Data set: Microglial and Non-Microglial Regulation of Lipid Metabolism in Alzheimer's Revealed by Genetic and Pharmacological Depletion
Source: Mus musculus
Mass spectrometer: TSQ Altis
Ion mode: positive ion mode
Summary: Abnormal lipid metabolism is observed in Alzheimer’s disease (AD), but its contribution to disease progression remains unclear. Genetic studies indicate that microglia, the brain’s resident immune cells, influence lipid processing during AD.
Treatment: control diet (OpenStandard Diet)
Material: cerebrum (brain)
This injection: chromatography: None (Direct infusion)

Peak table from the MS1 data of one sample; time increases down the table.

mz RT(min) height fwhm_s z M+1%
638.4 0.32 6.2e5 4 - -
778.1 0.32 3.8e5 12 - -
893.2 0.32 2.5e5 26 - -
539.8 0.32 2.4e5 12 - -
881.5 0.32 2.3e5 23 - -
644.0 0.32 2.3e5 10 - -
712.1 0.32 2.2e5 15 - -
906.5 0.32 2.1e5 19 1 88
567.4 0.33 4.1e5 43 - -
980.7 0.33 3.1e5 10 1 81
855.9 0.33 3.0e5 8 - -
667.5 0.33 2.9e5 282 - -
929.6 0.33 2.3e5 13 - -
608.1 0.33 2.3e5 12 - -
922.0 0.33 2.1e5 19 - -
961.6 0.35 3.0e5 20 - -
536.8 0.35 3.0e5 12 - -
622.8 0.35 2.3e5 8 - -
537.6 0.35 2.1e5 10 - -
985.1 0.35 2.0e5 15 - -
924.7 0.37 4.8e5 4 - -
715.4 0.37 4.4e5 9 - -
512.4 0.37 3.6e5 28 - -
656.9 0.37 3.5e5 7 - -
647.8 0.37 2.2e5 8 - -
944.4 0.38 3.6e5 8 - -
945.0 0.38 2.7e5 4 - -
650.9 0.38 2.5e5 24 - -
827.9 0.42 4.1e5 9 - -
962.6 0.42 3.0e5 26 - -
554.5 0.42 2.8e5 17 - -
904.0 0.42 2.4e5 21 - -
639.6 0.43 7.4e5 7 - -
883.6 0.43 5.3e5 9 - -
748.0 0.43 4.3e5 7 - -
941.7 0.43 3.1e5 36 - -
641.8 0.43 2.7e5 17 - -
861.4 0.43 2.3e5 11 - -
665.0 0.43 2.3e5 23 - -
666.8 0.43 2.3e5 12 - -
973.3 0.43 2.1e5 12 1 87
649.4 0.45 1.0e6 4 - -
645.4 0.45 5.0e5 17 - -
866.7 0.45 3.5e5 308 - -
898.0 0.45 2.8e5 11 - -
651.7 0.45 2.7e5 13 - -
558.3 0.45 2.4e5 6 - -
928.8 0.45 2.3e5 21 - -
554.1 0.45 2.2e5 8 - -
931.0 0.45 2.0e5 29 - -
610.6 0.47 2.9e5 27 - -
831.9 0.47 2.9e5 7 - -
691.1 0.47 2.7e5 7 - -
584.9 0.47 2.3e5 11 - -
904.5 0.47 2.2e5 11 - -
882.4 0.47 2.1e5 6 - -
778.3 0.48 5.0e5 7 - -
998.1 0.48 2.4e5 303 - -
655.8 0.48 2.2e5 15 - -
868.6 0.50 3.0e5 36 - -
829.4 0.50 2.7e5 7 - -
658.0 0.50 2.7e5 11 - -
963.6 0.50 2.4e5 306 - -
874.3 0.50 2.3e5 15 - -
927.9 0.50 2.1e5 30 - -
689.5 0.52 4.0e5 20 - -
851.3 0.52 2.8e5 8 - -
671.9 0.52 2.7e5 12 - -
686.0 0.52 2.6e5 21 - -
560.8 0.52 2.5e5 15 - -
921.6 0.53 5.0e5 8 - -
624.4 0.53 2.8e5 15 - -
898.7 0.53 2.5e5 40 - -
640.1 0.53 2.3e5 7 - -
895.0 0.53 2.3e5 9 - -
982.8 0.53 2.0e5 14 - -
714.0 0.55 3.8e5 11 - -
721.6 0.55 3.5e5 272 - -
728.9 0.55 2.8e5 24 - -
856.1 0.55 2.4e5 11 - -
955.9 0.55 2.3e5 18 - -
829.7 0.57 1.1e6 5 - -
635.2 0.57 3.9e5 18 - -
677.3 0.57 3.5e5 10 - -
621.7 0.57 2.7e5 12 - -
929.7 0.57 2.7e5 43 - -
972.0 0.57 2.5e5 14 1 68
953.6 0.57 2.4e5 287 - -
884.8 0.57 2.3e5 32 - -
656.5 0.57 2.3e5 278 - -
912.4 0.57 2.1e5 12 - -
910.0 0.58 3.8e5 6 1 52
997.1 0.58 2.1e5 34 - -
995.2 0.58 2.1e5 21 - -
535.1 0.60 3.8e5 12 - -
577.2 0.60 3.2e5 7 - -
897.6 0.60 3.0e5 285 - -
879.7 0.60 2.8e5 31 - -
997.6 0.60 2.3e5 6 - -
870.1 0.60 2.3e5 18 - -
